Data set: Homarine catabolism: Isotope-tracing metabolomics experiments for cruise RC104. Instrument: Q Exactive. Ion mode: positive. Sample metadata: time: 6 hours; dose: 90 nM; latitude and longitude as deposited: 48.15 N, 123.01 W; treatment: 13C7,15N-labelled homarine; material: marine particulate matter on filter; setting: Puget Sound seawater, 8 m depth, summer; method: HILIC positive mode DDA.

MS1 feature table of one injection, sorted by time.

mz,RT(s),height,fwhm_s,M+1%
262.0339,882,2.0e4,29,-
713.8861,882,2.0e4,20,-
264.0131,882,1.7e4,30,-
448.8988,882,1.5e4,17,-
409.9312,882,1.5e4,17,-
462.9781,882,1.5e4,10,-
584.9119,882,1.3e4,12,-
882.4841,882,1.3e4,14,-
370.9385,882,1.2e4,20,-
145.9854,882,1.2e4,68,-
278.0114,882,1.2e4,27,-
699.9054,882,1.1e4,26,-
251.9152,882,1.0e4,24,-
355.3677,882,1.0e4,53,-
828.8796,882,1.0e4,30,-
101.0794,882,9.2e3,39,-
506.0404,882,8.3e3,13,-
247.0242,882,8.1e3,30,-
226.1799,882,7.5e3,19,-
199.1691,882,6.9e3,40,-
114.0551,882,6.3e3,6,-
880.4874,883,4.1e4,13,-
826.8841,883,3.4e4,14,-
598.8919,883,3.0e4,17,-
535.5060,883,2.3e4,10,47
596.9932,883,2.2e4,14,-
711.9880,883,2.0e4,16,-
295.9754,883,1.3e4,23,-
880.9868,883,1.3e4,19,-
90.5263,883,1.3e4,42,-
367.0067,883,1.2e4,14,-
252.0212,883,1.2e4,9,-
599.9538,883,1.1e4,19,-
134.0964,883,1.0e4,17,-
268.9506,883,9.8e3,24,-
485.8955,883,9.4e3,13,-
296.9345,883,8.3e3,24,-
234.1333,883,8.3e3,21,-
551.8720,883,7.4e3,13,-
484.9601,883,6.8e3,16,-
95.0495,885,6.2e4,16,-
294.9374,885,3.8e4,20,-
245.0269,885,3.6e4,36,-
483.8986,885,3.4e4,18,-
222.0082,885,2.5e4,33,-
254.9725,885,1.7e4,26,-
274.2736,885,1.5e4,15,-
296.9716,885,1.3e4,16,-
195.9585,885,1.1e4,36,-
222.0109,885,1.1e4,27,-
708.4962,885,9.6e3,10,-
766.9928,885,8.9e3,12,145
132.9989,885,8.5e3,14,-
179.9810,885,7.9e3,8,-
139.9788,885,6.7e3,31,-
76.0399,885,6.6e3,14,-
736.0279,885,6.5e3,16,-
73.0659,885,6.1e3,11,-
368.9420,886,5.0e4,20,-
223.0053,886,3.1e4,36,-
177.9479,886,2.4e4,34,-
161.9704,886,1.9e4,34,-
73.5323,886,1.8e4,44,-
313.1430,886,1.5e4,61,-
61.0484,886,1.2e4,25,-
395.9510,886,1.1e4,16,-
175.1229,886,1.0e4,27,-
99.0920,886,9.1e3,84,-
370.9018,886,9.0e3,23,-
621.0341,886,8.9e3,16,-
128.1070,886,8.0e3,55,-
99.1001,886,7.9e3,23,-
245.0203,886,7.5e3,30,-
222.9674,886,7.2e3,31,-
483.9072,886,6.7e3,12,-
256.1652,886,6.6e3,18,-
262.0050,886,6.6e3,14,-
118.1227,886,6.2e3,19,-
482.9644,887,3.8e4,21,-
153.9569,887,1.5e4,30,-
392.2869,887,1.3e4,16,-
256.2631,887,1.2e4,30,-
95.0859,887,1.1e4,117,-
102.0552,887,6.9e3,10,-
368.9124,887,6.9e3,19,-
393.9623,887,6.9e3,10,-
199.0534,887,6.9e3,11,-
263.9938,889,1.4e4,16,-
215.1453,889,9.8e3,36,-
650.9999,889,9.7e3,13,-
579.8702,889,8.7e3,21,-
94.5459,890,5.2e4,139,-
261.0042,890,3.1e4,34,-
240.1421,890,7.9e3,62,-
266.9765,891,1.2e4,38,-
129.1022,891,9.8e3,11,-
142.1225,891,9.5e3,38,-
179.1622,891,7.8e3,42,-
88.0220,891,7.1e3,60,-
261.9967,893,2.7e4,34,-
208.1695,893,7.5e3,70,-
123.0488,894,1.0e4,45,-
130.0498,894,8.1e3,46,-
158.1539,894,7.9e3,112,-
290.2685,894,7.6e3,98,-
128.0706,896,7.2e3,30,-
226.1800,896,6.6e3,38,-
101.0794,897,6.5e3,34,-
294.6639,897,6.3e3,8,-
96.0448,899,1.1e4,98,-
184.0301,899,8.2e3,30,-
106.0528,900,8.3e3,36,-
142.0037,900,8.1e3,155,-
825.4669,900,7.7e3,8,-
213.2814,900,6.7e3,18,-
199.1692,900,6.2e3,12,-
83.0860,900,6.2e3,22,-
95.0495,901,6.1e4,13,8
272.1424,901,1.8e4,69,-
815.8617,901,1.0e4,7,-
139.9877,901,1.0e4,55,-
702.8650,901,8.2e3,7,-
230.0842,901,7.6e3,176,-
208.1906,901,6.1e3,12,-
199.1884,903,7.0e3,21,-
75.0940,903,6.6e3,43,-
181.1626,904,7.8e3,68,-
115.5572,904,7.5e3,22,-
244.1904,904,6.6e3,18,-
202.0854,906,2.3e4,11,-
585.8746,906,2.1e4,14,-
356.0753,906,1.9e4,20,-
700.8689,906,1.6e4,14,-
601.8518,906,1.2e4,25,-
625.8391,906,7.4e3,25,-
533.3499,906,6.7e3,8,-
189.0902,907,5.3e4,14,-
284.1964,907,3.6e4,481,-
371.8644,907,1.3e4,14,-
608.9499,907,8.0e3,11,-
496.8651,907,7.1e3,17,-
332.1152,907,6.2e3,7,-
95.0495,908,6.1e4,17,-
470.8808,908,3.8e4,18,16
257.1526,908,3.7e4,24,-
396.9134,908,3.7e4,17,-
270.1479,908,3.3e4,13,-
494.8681,908,1.8e4,29,-
412.8910,908,1.6e4,11,-
510.8456,908,1.3e4,15,-
222.1194,908,1.3e4,8,-
477.9050,908,1.2e4,17,-
396.3943,908,1.1e4,121,-
498.9118,908,9.8e3,28,-
394.9403,908,9.3e3,19,-
281.0080,908,8.2e3,8,-
422.8979,908,8.2e3,7,-
511.8947,908,7.5e3,22,-
509.9342,908,7.2e3,13,-
129.1022,908,7.1e3,51,-
149.0133,908,6.6e3,40,-
90.0554,908,6.3e3,27,-
613.9052,908,6.2e3,7,-
213.0983,910,5.3e4,29,-
486.8584,910,1.7e4,13,-
493.9567,910,1.7e4,14,-
520.3546,910,1.6e4,17,53
117.1136,910,1.2e4,94,-
419.9890,910,1.2e4,19,-
257.9321,910,1.2e4,21,-
436.8783,910,1.1e4,18,-
475.8363,910,1.0e4,18,-
551.8720,910,7.5e3,14,-
297.8972,911,2.8e4,41,-
420.9008,911,2.4e4,25,-
401.8688,911,1.3e4,27,-
398.9100,911,9.0e3,35,-
109.1014,911,8.7e3,80,-
88.0879,911,7.5e3,38,-
493.8825,911,7.2e3,10,-
138.0273,911,6.6e3,79,-
378.9627,911,6.2e3,12,-
322.9460,913,3.5e4,41,17
338.9237,913,2.6e4,49,-
166.0143,913,2.4e4,52,-
320.9729,913,1.3e4,28,-
458.8602,913,1.1e4,32,-
112.0507,913,6.9e3,22,-
400.9114,914,1.7e4,38,-
262.8876,914,1.6e4,51,-
363.9599,914,9.2e3,35,-
226.0529,914,6.1e3,20,-
142.9384,915,5.7e4,69,-
281.9196,915,1.9e4,52,-
424.9447,915,1.3e4,22,-
285.9634,915,1.3e4,29,-
401.9194,915,1.1e4,65,-
309.0393,915,8.4e3,45,-
503.8673,915,6.9e3,14,-
303.9015,917,2.1e4,64,-
384.9338,917,2.0e4,42,32
442.8831,917,1.2e4,76,-
179.0636,917,6.6e3,10,-
304.9955,918,1.6e4,39,-
344.9154,918,1.2e4,34,-
299.9301,918,9.2e3,43,-
286.0007,919,7.1e3,54,-
141.0063,919,6.7e3,53,-
285.1998,921,7.5e3,18,-
359.8588,921,6.7e3,76,-
315.9583,922,1.5e4,68,-
174.1236,922,6.4e3,19,-
364.9444,924,1.6e4,84,-
140.0817,924,7.0e3,70,-
240.9562,925,5.4e4,94,-
299.9808,925,3.8e4,83,-
379.9375,925,1.5e4,36,-
242.9769,925,1.2e4,79,-
319.8793,925,1.2e4,24,-
151.0351,925,6.2e3,18,-
183.9650,928,1.2e4,66,-
199.9299,928,1.1e4,98,-
182.0331,928,7.6e3,17,-
417.8464,928,7.5e3,16,-
324.9432,928,7.5e3,24,-
304.9770,928,7.3e3,81,-
117.1388,928,6.3e3,27,-
240.9527,929,9.2e3,92,-
281.9828,929,7.9e3,43,-
285.0040,931,8.0e3,14,-
183.9524,931,6.7e3,45,-
95.0495,932,5.9e4,21,-
225.9796,932,1.6e4,70,-
203.1502,932,7.5e3,20,-
195.0249,934,1.9e4,37,-
326.9773,935,6.3e3,41,-
348.9668,936,2.4e4,85,-
226.9766,936,1.6e4,76,-
217.0068,936,1.1e4,25,-
308.0906,938,1.8e4,22,-
204.9947,938,1.4e4,47,-
201.9630,938,9.7e3,21,-
273.9475,938,6.8e3,23,-
134.0964,938,6.6e3,21,-
284.0032,939,2.6e4,70,-
352.2589,939,1.0e4,111,-
268.9923,939,9.9e3,39,-
120.0236,939,6.5e3,11,-
239.9188,939,6.4e3,75,-
258.9543,941,2.5e4,91,-
298.9467,942,3.6e4,108,-
274.9318,942,1.2e4,97,-
139.0500,942,7.0e3,16,-
300.9440,942,6.4e3,30,-
325.8833,943,9.0e3,55,-
101.0794,943,8.0e3,23,-
384.9077,943,6.8e3,61,-
158.9859,945,1.1e4,152,-
350.9642,945,8.7e3,37,-
323.8919,945,8.1e3,87,-
343.9705,945,8.0e3,76,-
198.8959,945,7.0e3,68,-
144.0517,945,6.4e3,37,-
95.0495,946,6.1e4,18,-
360.8929,946,1.1e4,59,-
356.9371,946,7.4e3,67,-
339.8696,948,7.0e3,17,-
400.8852,948,6.9e3,52,-
260.9874,948,6.4e3,37,-
156.9829,949,8.2e3,62,-
426.9061,949,6.4e3,24,-
164.9203,952,2.5e4,115,-
357.9711,952,1.2e4,34,-
140.0667,952,6.5e3,72,-
239.9222,953,2.4e4,94,-
248.0547,953,9.4e3,76,-
349.9676,953,6.8e3,51,-
184.0296,953,6.3e3,24,-
282.9692,955,3.5e4,100,-
225.9423,955,8.6e3,26,-
222.0082,955,6.1e3,21,-
153.0900,956,9.4e3,35,-
240.9086,958,7.0e3,38,-
148.0602,958,6.6e3,21,-
223.9448,959,4.3e4,104,-
94.5461,959,4.2e4,27,-
301.9780,959,6.7e3,7,-
145.9853,960,7.6e3,70,-
199.1691,962,6.4e3,49,-
123.0488,963,1.1e4,14,-
180.1089,963,1.0e4,82,-
89.0602,963,7.0e3,83,-
133.0634,963,6.7e3,14,-
91.0546,965,1.2e4,41,-
184.0372,965,7.2e3,21,-
273.8977,965,7.1e3,77,-
184.1806,965,6.7e3,16,-
223.0050,965,6.2e3,13,-
95.0495,966,6.0e4,14,-
241.9428,966,1.4e4,67,-
238.8882,966,8.9e3,117,-
324.2164,966,7.4e3,116,-
180.8942,966,6.5e3,26,-
284.9666,968,1.1e4,81,-
256.8862,968,1.1e4,123,-
283.9326,968,6.7e3,27,-
217.9403,969,1.1e4,50,-
340.9035,969,9.3e3,80,-
285.1997,969,6.8e3,83,-
117.0660,969,6.6e3,105,-
179.0102,970,8.6e3,53,-
123.0552,970,6.7e3,20,-
118.1227,970,6.5e3,47,-
134.0963,970,6.2e3,18,-
339.8695,972,7.8e3,36,-
283.9699,973,1.1e4,81,-
88.0882,973,1.0e4,195,-
224.9455,973,7.3e3,75,-
114.9554,975,7.1e3,23,-
317.0775,976,6.6e3,11,-
146.0810,976,6.1e3,23,-
112.0507,977,6.9e3,84,-
257.9202,979,2.6e4,86,-
297.9127,979,1.2e4,71,-
104.0371,979,6.4e3,54,-
165.0302,979,6.3e3,7,-
83.0860,980,6.5e3,29,-
281.9352,983,2.0e4,102,-
142.0479,983,7.5e3,114,-
222.9107,984,2.2e4,104,-
163.0752,984,7.0e3,47,-
208.1694,984,6.3e3,13,-
115.0591,984,6.2e3,20,-
117.1387,986,6.9e3,40,-
189.1596,987,7.3e3,30,-
88.0878,987,7.1e3,122,-
283.9326,987,6.6e3,13,-
151.0351,989,8.5e3,73,-
252.9305,989,6.6e3,16,-
94.5459,990,4.0e4,64,-
141.1133,990,6.3e3,18,-
112.0872,995,7.1e3,20,-
101.0348,995,6.6e3,38,-
220.9192,996,3.0e4,46,-
129.1022,996,6.5e3,16,-
165.0638,998,1.5e4,13,-
196.0929,999,1.2e4,29,-
375.1155,999,7.1e3,15,-
142.0861,1001,8.5e3,42,-
144.0516,1001,6.4e3,20,-
139.0500,1001,6.1e3,29,-
159.1126,1002,2.6e4,29,-
177.0868,1002,9.9e3,25,-
114.9554,1002,6.9e3,22,-
115.0867,1005,1.9e4,27,-
181.1625,1005,8.3e3,29,-
128.1069,1005,6.5e3,16,-
179.0635,1005,6.3e3,52,-
357.9711,1006,6.8e3,29,-
195.0588,1008,7.2e3,20,-
336.3254,1008,7.2e3,12,-
165.1465,1009,6.6e3,20,-
134.0963,1009,6.2e3,38,-
114.0551,1011,8.3e3,33,-
106.0527,1012,6.6e3,7,-
102.0133,1014,6.8e3,52,-
375.1155,1014,6.3e3,17,-
273.9392,1015,6.9e3,13,-
141.1132,1015,6.3e3,11,-
156.9905,1016,2.6e4,203,-
140.0148,1018,1.6e4,431,-
453.9733,1019,8.1e3,9,-
220.9192,1021,3.2e4,23,-
307.9558,1021,7.3e3,29,-
104.0372,1022,6.6e3,17,-
172.9582,1024,8.7e3,83,-
199.1691,1024,7.5e3,75,-
144.0516,1024,6.4e3,55,-
290.2684,1025,6.7e3,49,-
175.9809,1025,6.3e3,12,-
123.0552,1025,6.1e3,14,-
198.0089,1027,2.5e4,21,-
384.4023,1027,1.0e4,381,-
188.9231,1027,7.5e3,87,-
156.9825,1028,1.5e4,89,-
317.0776,1028,7.3e3,10,-
117.1023,1028,7.2e3,62,-
236.9849,1030,7.2e3,17,-
151.0351,1030,7.0e3,13,-
263.9100,1030,6.7e3,51,-
437.9961,1030,6.5e3,14,-
224.9871,1030,6.4e3,50,-
178.9626,1031,8.1e3,83,-
245.9682,1032,8.3e3,112,-
184.0294,1032,6.6e3,21,-
163.0751,1032,6.5e3,54,-
235.9665,1034,7.0e3,14,-
94.5463,1035,3.5e4,17,-
153.9576,1035,7.7e3,67,-
114.9554,1036,8.8e3,41,-
